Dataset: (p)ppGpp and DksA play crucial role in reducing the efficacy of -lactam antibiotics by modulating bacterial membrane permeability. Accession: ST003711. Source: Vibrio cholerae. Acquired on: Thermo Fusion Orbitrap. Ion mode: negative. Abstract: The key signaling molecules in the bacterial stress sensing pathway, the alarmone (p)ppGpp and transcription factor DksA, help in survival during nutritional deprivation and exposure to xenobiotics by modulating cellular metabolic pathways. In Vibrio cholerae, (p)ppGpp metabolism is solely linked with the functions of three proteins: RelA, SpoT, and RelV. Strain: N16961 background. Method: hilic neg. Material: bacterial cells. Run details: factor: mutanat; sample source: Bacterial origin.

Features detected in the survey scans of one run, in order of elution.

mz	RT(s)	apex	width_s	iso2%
524.6383	195	9.1e3	23	-
462.8179	195	8.8e3	16	-
540.8733	195	8.4e3	11	-
508.6643	195	8.1e3	19	-
250.9078	195	7.7e3	19	-
416.7444	195	7.3e3	21	-
240.9349	195	7.2e3	19	-
117.3568	195	6.9e3	11	-
674.5006	195	6.8e3	19	-
116.6832	195	6.5e3	14	-
440.7238	195	6.4e3	18	-
494.6878	195	6.0e3	16	-
578.8289	195	5.9e3	7	-
370.9140	195	5.8e3	9	-
604.5631	195	5.8e3	18	-
592.7117	195	5.7e3	12	-
479.7220	195	5.7e3	12	-
388.7994	195	5.5e3	12	-
125.9287	195	5.3e3	11	-
418.7577	195	4.8e3	16	-
540.7609	195	4.3e3	7	-
192.9488	196	4.3e4	21	-
310.9579	196	3.9e4	14	-
458.8231	196	3.2e4	16	-
199.8050	196	3.1e4	23	-
384.8904	196	2.9e4	14	-
348.9138	196	2.9e4	14	-
460.8205	196	2.7e4	14	-
264.8847	196	2.4e4	21	-
176.9750	196	2.3e4	23	-
338.8172	196	2.2e4	25	-
216.9446	196	2.0e4	19	-
348.9319	196	2.0e4	12	-
288.8638	196	1.9e4	21	-
312.8694	196	1.8e4	19	-
380.7678	196	1.7e4	25	-
420.8673	196	1.6e4	16	-
444.8465	196	1.6e4	16	-
496.7791	196	1.6e4	16	-
534.7531	196	1.5e4	16	-
386.8879	196	1.5e4	12	-
422.8645	196	1.5e4	14	-
368.9165	196	1.4e4	16	-
200.9807	196	1.3e4	18	-
235.9186	196	1.2e4	19	-
480.8051	196	1.1e4	16	-
294.9840	196	1.1e4	16	-
330.9607	196	1.1e4	12	-
406.8725	196	1.0e4	16	-
241.8842	196	9.9e3	14	-
530.6303	196	9.2e3	23	-
248.9107	196	8.7e3	18	-
602.5656	196	8.7e3	27	-
608.6859	196	8.2e3	14	-
554.7376	196	7.9e3	12	-
572.7091	196	7.8e3	19	-
201.8021	196	7.6e3	21	-
300.1818	196	7.6e3	9	-
412.7498	196	7.5e3	27	-
428.9844	196	7.5e3	9	-
502.9173	196	7.1e3	9	-
322.8433	196	6.7e3	21	-
684.6154	196	6.6e3	16	-
610.6831	196	6.6e3	12	-
312.9560	196	6.4e3	7	-
124.0014	196	6.2e3	78	-
336.9138	196	5.9e3	14	-
424.8438	196	5.7e3	12	-
682.6180	196	5.5e3	9	-
350.9119	196	5.4e3	9	-
500.7740	196	5.4e3	14	-
159.1025	196	4.8e3	12	-
406.8905	196	4.5e3	11	-
304.8378	198	3.8e4	23	-
279.8581	198	3.5e4	12	-
340.8144	198	3.1e4	21	-
277.8610	198	3.0e4	16	-
376.7731	198	2.8e4	23	-
332.9398	198	1.6e4	14	-
117.0344	198	1.4e4	18	-
266.8818	198	1.3e4	23	-
306.8353	198	1.1e4	23	-
532.7558	198	1.1e4	16	-
281.8551	198	1.0e4	12	-
117.0322	198	9.3e3	14	-
364.7937	198	9.3e3	23	-
518.7789	198	9.2e3	14	-
254.0803	198	9.1e3	7	-
536.7504	198	8.9e3	16	-
322.8982	198	8.8e3	18	-
556.7351	198	8.5e3	18	-
516.7817	198	7.8e3	16	-
404.8933	198	7.7e3	11	-
324.8404	198	7.1e3	23	-
466.9406	198	6.9e3	7	-
199.9419	198	6.8e3	11	-
243.8813	198	6.7e3	16	-
424.8622	198	6.6e3	12	-
690.7358	198	5.8e3	11	-
678.4956	198	5.3e3	16	-
520.7764	198	5.1e3	9	-
410.8464	198	4.7e3	21	-
570.7116	198	4.5e3	12	-
320.9398	198	4.4e3	16	-
426.8753	198	4.3e3	9	-
378.7703	200	3.0e4	25	-
362.7964	200	1.6e4	23	-
498.7765	200	1.4e4	16	-
434.7315	200	1.3e4	21	-
438.7262	200	1.2e4	27	-
482.8024	200	7.8e3	14	-
314.8669	200	7.6e3	18	-
160.0614	200	7.5e3	7	-
606.6885	200	6.3e3	12	-
734.4570	200	4.7e3	25	-
454.7003	202	1.9e4	25	-
528.6329	202	1.6e4	27	-
385.1005	202	1.1e4	27	-
414.7470	202	1.1e4	23	-
600.5681	202	9.6e3	25	-
136.9967	202	7.1e3	128	-
185.0067	202	7.0e3	16	-
658.5272	202	6.6e3	23	-
103.0399	202	6.4e3	14	-
329.8595	202	5.7e3	18	-
588.5889	202	5.6e3	18	-
346.8224	202	4.3e3	18	-
452.7030	203	2.7e4	27	-
360.7992	203	1.6e4	23	-
510.6613	203	1.6e4	25	-
586.5914	203	1.0e4	27	-
662.5210	203	8.6e3	12	-
514.6563	203	6.6e3	23	-
496.6850	203	4.3e3	11	-
509.5783	203	4.3e3	14	-
234.1582	205	1.0e4	184	-
213.1860	205	9.0e3	192	-
93.0344	205	8.2e3	85	-
164.8392	205	7.5e3	9	-
708.3517	205	4.9e3	12	-
152.9862	207	1.1e4	16	-
391.0212	207	8.7e3	197	-
692.3780	207	6.9e3	12	-
261.8926	207	5.1e3	23	-
420.9652	207	4.4e3	28	-
341.0062	209	1.5e4	23	-
330.0694	209	8.7e3	19	-
221.0668	209	5.1e3	21	-
486.5545	209	5.1e3	16	-
478.5648	209	4.7e3	11	-
276.8249	210	9.2e3	85	-
139.9754	210	8.3e3	154	-
286.8537	210	7.0e3	82	-
351.0351	210	6.8e3	35	-
632.4219	210	6.7e3	12	-
299.2593	210	5.7e3	53	-
280.8118	210	5.2e3	21	-
274.8666	210	4.6e3	21	-
116.0796	212	7.8e3	209	-
120.9287	212	5.8e3	90	-
219.1755	212	5.6e3	12	-
216.9078	212	4.9e3	11	-
378.9804	212	4.6e3	18	-
195.0510	212	4.6e3	21	-
169.0870	212	4.3e3	21	-
282.8089	212	4.3e3	9	-
672.4098	214	5.0e3	25	-
306.0248	214	4.8e3	11	-
416.9361	214	4.4e3	30	-
358.1986	216	4.1e4	25	-
716.5244	216	3.6e4	16	-
373.8372	216	9.5e3	28	-
762.4252	216	8.5e3	19	-
381.8689	216	6.2e3	25	-
185.0819	216	4.5e3	19	-
121.0391	216	4.5e3	28	-
326.7518	216	4.3e3	18	-
736.4098	218	2.2e4	18	-
760.4539	218	1.5e4	18	-
738.4063	218	6.8e3	16	-
786.4702	218	6.5e3	14	-
746.4385	218	5.8e3	19	-
376.9829	218	4.7e3	23	-
117.0555	218	4.6e3	23	-
267.2331	218	4.5e3	18	-
187.0976	219	2.0e4	11	-
203.1037	219	1.5e4	34	-
365.0507	219	7.0e3	35	-
813.5270	219	5.6e3	11	-
260.8509	219	4.8e3	23	-
248.0193	221	2.3e4	28	-
634.4456	221	1.5e4	16	-
158.9390	221	6.6e3	131	-
231.1352	221	6.2e3	7	-
240.9524	221	4.7e3	7	-
196.0728	223	6.6e3	21	-
287.1251	223	5.9e3	23	-
383.8661	223	4.5e3	23	-
321.9044	225	1.1e4	28	-
291.9623	225	8.0e3	27	-
